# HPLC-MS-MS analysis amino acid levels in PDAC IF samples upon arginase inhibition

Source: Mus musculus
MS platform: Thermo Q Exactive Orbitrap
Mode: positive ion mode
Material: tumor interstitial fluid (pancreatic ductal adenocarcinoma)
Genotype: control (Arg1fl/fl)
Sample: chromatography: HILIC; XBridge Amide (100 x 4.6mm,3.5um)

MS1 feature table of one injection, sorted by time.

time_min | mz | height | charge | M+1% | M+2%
8.43 | 290.0863 | 5.9e4 | - | - | -
8.43 | 259.0574 | 5.8e4 | - | - | -
8.43 | 219.1334 | 5.6e4 | - | - | -
8.43 | 166.9503 | 5.0e4 | - | - | -
8.43 | 270.9820 | 4.9e4 | - | - | -
8.43 | 142.1225 | 4.8e4 | - | - | -
8.43 | 252.9719 | 4.6e4 | - | - | -
8.43 | 406.1807 | 4.4e4 | - | - | -
8.43 | 97.0283 | 4.3e4 | - | - | -
8.43 | 153.0656 | 3.9e4 | - | - | -
8.43 | 356.0633 | 3.4e4 | - | - | -
8.45 | 218.9428 | 2.0e5 | - | - | -
8.45 | 138.9381 | 1.8e5 | - | - | -
8.45 | 187.1073 | 1.6e5 | - | - | -
8.45 | 153.9909 | 7.9e4 | - | - | -
8.45 | 200.9532 | 7.4e4 | - | - | -
8.45 | 208.0635 | 7.2e4 | - | - | -
8.45 | 172.0966 | 6.5e4 | - | - | -
8.45 | 339.0369 | 6.1e4 | - | - | -
8.45 | 404.2051 | 4.9e4 | - | - | -
8.45 | 386.0239 | 3.9e4 | - | - | -
8.48 | 78.9556 | 1.6e5 | - | - | -
8.48 | 94.9295 | 1.2e5 | - | - | -
8.48 | 92.0163 | 9.8e4 | - | - | -
8.48 | 60.0797 | 6.7e4 | - | - | -
8.48 | 111.0552 | 4.1e4 | - | - | -
8.50 | 118.1225 | 6.0e5 | - | - | -
8.50 | 161.1527 | 3.8e5 | 1 | 19 | -
8.50 | 162.1301 | 2.9e5 | - | - | -
8.50 | 220.1651 | 2.6e5 | - | - | -
8.50 | 162.1682 | 1.7e5 | - | - | -
8.50 | 131.3704 | 1.3e5 | - | - | -
8.50 | 140.9947 | 1.0e5 | - | - | -
8.50 | 162.0532 | 9.9e4 | - | - | -
8.50 | 75.0570 | 9.4e4 | - | - | -
8.50 | 266.0973 | 7.2e4 | - | - | -
8.50 | 406.1025 | 6.9e4 | - | - | -
8.53 | 134.0185 | 5.0e5 | - | - | -
8.53 | 165.9660 | 2.2e5 | - | - | -
8.53 | 355.0731 | 1.3e5 | - | - | -
8.55 | 265.2117 | 7.8e5 | 1 | 10 | -
8.55 | 192.0143 | 6.5e5 | - | - | -
8.55 | 149.9927 | 6.4e5 | - | - | -
8.55 | 367.1490 | 4.4e5 | - | - | -
8.55 | 355.0108 | 4.0e5 | - | - | -
8.55 | 152.0219 | 3.6e5 | - | - | -
8.55 | 207.9881 | 2.4e5 | - | - | -
8.55 | 93.0587 | 2.0e5 | - | - | -
8.55 | 359.0061 | 1.8e5 | - | - | -
8.55 | 72.0551 | 1.3e5 | - | - | -
8.55 | 160.1335 | 1.3e5 | - | - | -
8.55 | 290.1594 | 1.2e5 | - | - | -
8.55 | 60.0803 | 1.1e5 | - | - | -
8.55 | 230.0784 | 1.0e5 | - | - | -
8.57 | 163.0787 | 4.1e5 | - | - | -
8.57 | 176.0408 | 3.9e5 | - | - | -
8.57 | 161.1545 | 3.8e5 | - | - | -
8.57 | 91.0519 | 2.1e5 | - | - | -
8.57 | 301.1013 | 2.1e5 | - | - | -
8.57 | 357.0075 | 1.7e5 | - | - | -
8.57 | 432.1706 | 1.6e5 | - | - | -
8.57 | 161.1579 | 8.6e4 | - | - | -
8.57 | 106.0457 | 6.7e4 | - | - | -
8.59 | 293.1814 | 7.8e5 | - | - | -
8.59 | 162.1012 | 5.9e5 | - | - | -
8.59 | 122.0972 | 3.5e5 | - | - | -
8.59 | 90.0523 | 3.1e5 | - | - | -
8.59 | 298.1752 | 3.0e5 | - | - | -
8.59 | 90.0581 | 2.9e5 | - | - | -
8.59 | 416.1965 | 1.9e5 | - | - | -
8.59 | 87.0785 | 9.1e4 | - | - | -
8.59 | 88.1121 | 5.7e4 | - | - | -
8.62 | 190.1296 | 6.7e5 | - | - | -
8.62 | 131.3720 | 4.1e5 | - | - | -
8.62 | 132.7869 | 4.0e5 | - | - | -
8.62 | 427.1341 | 3.9e5 | - | - | -
8.62 | 255.0644 | 3.1e5 | - | - | -
8.62 | 264.1426 | 2.9e5 | - | - | -
8.62 | 180.0033 | 1.9e5 | - | - | -
8.62 | 171.0293 | 1.6e5 | - | - | -
8.62 | 164.0288 | 1.4e5 | - | - | -
8.62 | 169.0395 | 1.4e5 | - | - | -
8.62 | 155.0554 | 1.1e5 | - | - | -
8.62 | 192.0742 | 8.0e4 | - | - | -
8.62 | 90.0455 | 7.3e4 | - | - | -
8.64 | 132.0833 | 7.8e5 | - | - | -
8.64 | 308.0899 | 7.7e5 | 1 | 9 | -
8.64 | 132.0953 | 5.9e5 | - | - | -
8.64 | 132.0600 | 4.6e5 | - | - | -
8.64 | 162.1372 | 4.2e5 | - | - | -
8.64 | 231.1701 | 1.4e5 | - | - | -
8.64 | 362.0945 | 1.4e5 | - | - | -
8.64 | 162.1849 | 1.4e5 | - | - | -
8.64 | 378.0676 | 1.3e5 | - | - | -
8.64 | 185.0136 | 1.2e5 | - | - | -
8.64 | 125.0799 | 1.1e5 | - | - | -
8.67 | 124.0725 | 6.0e5 | - | - | -
8.67 | 132.0848 | 3.4e5 | - | - | -
8.67 | 190.1434 | 1.6e5 | - | - | -
8.67 | 361.2089 | 1.4e5 | - | - | -
